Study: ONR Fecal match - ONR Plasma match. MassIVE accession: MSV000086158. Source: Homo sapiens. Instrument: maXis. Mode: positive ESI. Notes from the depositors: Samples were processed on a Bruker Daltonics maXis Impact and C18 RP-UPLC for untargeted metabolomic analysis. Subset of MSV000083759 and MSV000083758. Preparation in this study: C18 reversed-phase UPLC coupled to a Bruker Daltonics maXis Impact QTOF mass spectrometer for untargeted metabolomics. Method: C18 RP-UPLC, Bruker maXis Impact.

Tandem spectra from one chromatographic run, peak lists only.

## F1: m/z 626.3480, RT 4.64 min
623.033  999, 626.347  516, 624.035  293, 541.009  84, 559.017  51, 622.026  42, 477.987  36, 393.972  33, 331.957  28, 542.020  27, 622.964  27, 456.995  25, 540.011  23, 560.028  22, 414.980  19, 479.006  18, 394.978  17, 395.967  17

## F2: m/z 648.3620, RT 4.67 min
648.361  999, 133.084  107, 177.114  45

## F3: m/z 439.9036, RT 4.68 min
438.284  999, 274.216  986, 292.228  98, 275.222  94, 246.226  79, 293.228  42

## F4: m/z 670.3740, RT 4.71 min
670.373  999, 622.030  122, 177.112  71, 133.085  57, 667.348  53

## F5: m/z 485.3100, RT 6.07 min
485.307  999, 483.292  193

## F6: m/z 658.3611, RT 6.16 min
448.321  999, 339.270  322, 449.327  298, 466.332  167, 110.060  142, 484.344  115, 321.259  110, 159.119  85, 340.272  68, 149.131  67, 464.310  64, 243.209  59, 465.322  59, 187.144  58, 450.329  58, 95.085  55, 485.327  53

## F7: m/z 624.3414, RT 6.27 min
622.028  999, 540.005  100, 477.990  42, 558.014  32, 475.992  25, 393.971  25, 455.985  17, 541.013  15, 415.971  14, 331.952  14, 413.976  14, 255.209  11

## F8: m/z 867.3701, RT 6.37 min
453.169  999, 454.171  251, 437.190  115, 455.173  76, 438.194  51, 456.167  35

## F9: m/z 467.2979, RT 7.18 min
467.298  999, 465.287  55, 422.286  50, 83.087  45

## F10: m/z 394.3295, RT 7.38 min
394.330  999, 311.195  60, 309.176  52, 319.192  49, 327.186  48

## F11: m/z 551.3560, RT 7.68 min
551.355  999, 549.376  59

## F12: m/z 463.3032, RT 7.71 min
463.306  999, 165.090  486, 345.236  172, 343.223  142, 166.094  130, 164.928  61, 379.214  54
